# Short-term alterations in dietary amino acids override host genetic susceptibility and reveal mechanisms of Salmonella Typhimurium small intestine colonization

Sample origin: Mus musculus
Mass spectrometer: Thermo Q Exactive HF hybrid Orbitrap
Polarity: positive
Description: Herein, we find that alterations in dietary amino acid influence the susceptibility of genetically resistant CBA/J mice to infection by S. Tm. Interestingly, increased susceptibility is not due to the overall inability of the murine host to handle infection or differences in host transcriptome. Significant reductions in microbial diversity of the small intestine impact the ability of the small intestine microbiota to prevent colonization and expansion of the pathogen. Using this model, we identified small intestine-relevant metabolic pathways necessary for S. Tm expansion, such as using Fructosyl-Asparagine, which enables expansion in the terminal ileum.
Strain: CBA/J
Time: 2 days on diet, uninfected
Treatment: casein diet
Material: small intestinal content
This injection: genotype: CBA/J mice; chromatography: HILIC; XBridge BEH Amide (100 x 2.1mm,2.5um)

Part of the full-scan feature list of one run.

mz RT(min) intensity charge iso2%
564.3015 1.27 4.1e5 - -
582.3120 1.27 3.8e5 - -
404.2642 1.27 3.7e5 - -
460.2914 1.27 3.0e5 - -
524.2702 1.27 3.0e5 - -
420.2590 1.27 1.1e6 1 -
434.2384 1.27 9.7e5 - -
346.2223 1.27 8.5e5 1 -
492.2802 1.27 8.1e5 1 -
404.2277 1.27 5.8e5 - -
476.2854 1.27 5.5e5 1 -
297.2424 1.27 5.4e5 - -
584.3276 1.27 4.3e5 - -
568.3328 1.27 4.2e5 - -
446.2383 1.27 3.2e5 - -
311.1852 1.27 3.0e5 - -
450.2332 1.28 5.8e5 - -
478.2646 1.28 5.3e5 - -
360.2379 1.28 4.7e5 - -
502.3737 1.28 4.6e5 - -
438.2333 1.28 4.2e5 - -
520.2753 1.28 4.2e5 - -
490.2646 1.28 3.8e5 - -
272.1855 1.28 3.2e5 - -
322.1860 1.28 2.9e6 - -
494.2959 1.28 9.0e5 - -
376.3056 1.28 5.1e5 - -
548.3065 1.28 4.0e5 - -
424.1501 1.28 3.9e5 - -
415.2114 1.28 3.8e5 - -
622.3433 1.28 3.0e5 - -
333.2998 1.29 1.7e6 1 -
448.2540 1.29 1.0e6 1 -
209.1537 1.29 7.9e5 - -
330.2638 1.29 7.5e5 - -
522.2909 1.29 7.1e5 - -
631.2397 1.29 6.0e5 1 -
158.1540 1.29 5.6e5 - -
336.3106 1.29 4.6e5 - -
556.2964 1.29 4.1e5 - -
536.3064 1.29 4.0e5 - -
336.3259 1.29 3.8e5 - -
494.2595 1.29 3.6e5 - -
191.1431 1.29 3.3e5 - -
107.0703 1.29 3.2e5 - -
97.0650 1.29 2.0e6 - -
466.2647 1.29 1.5e6 1 -
111.0804 1.29 1.4e6 - -
394.3527 1.29 1.3e6 1 -
432.2380 1.29 1.2e6 1 -
348.2015 1.29 1.2e6 1 -
396.2228 1.29 1.2e6 - -
113.0596 1.29 1.1e6 - -
332.2794 1.29 9.0e5 1 -
376.1965 1.29 7.4e5 - -
390.2120 1.29 7.1e5 1 -
540.3015 1.29 6.1e5 1 -
470.2596 1.29 6.0e5 - -
374.2172 1.29 5.5e5 - -
506.2961 1.29 5.5e5 - -
679.2608 1.29 4.9e5 1 -
434.2748 1.29 4.9e5 - -
139.0754 1.29 4.7e5 - -
663.2295 1.29 4.2e5 - -
131.0703 1.29 3.9e5 - -
191.1795 1.29 3.8e5 - -
552.3014 1.29 3.7e5 - -
105.0699 1.29 3.6e5 - -
253.1798 1.29 3.6e5 - -
424.2175 1.29 3.5e5 - -
301.1645 1.29 3.4e5 - -
275.2581 1.29 3.4e5 - -
344.2067 1.29 3.1e5 - -
329.1957 1.29 3.1e5 - -
580.3328 1.29 3.1e5 - -
318.1911 1.30 3.3e6 1 -
404.2067 1.30 2.9e6 1 17
392.2277 1.30 2.5e6 1 -
306.1910 1.30 1.4e6 1 -
454.2645 1.30 1.4e6 - -
482.2595 1.30 1.3e6 1 -
198.1853 1.30 1.2e6 1 -
99.0442 1.30 1.1e6 - -
95.0858 1.30 1.0e6 - -
464.2490 1.30 8.3e5 1 -
277.2162 1.30 7.4e5 - -
354.3365 1.30 7.0e5 - -
255.1590 1.30 6.4e5 - -
360.2015 1.30 6.1e5 - -
195.1381 1.30 6.1e5 - -
121.1011 1.30 5.9e5 - -
647.2346 1.30 5.8e5 1 -
566.3171 1.30 5.5e5 - -
271.1539 1.30 5.2e5 - -
438.3787 1.30 5.0e5 - -
546.4000 1.30 4.8e5 - -
431.3843 1.30 4.7e5 - -
323.1894 1.30 4.6e5 - -
293.2110 1.30 4.3e5 - -
332.1703 1.30 4.1e5 - -
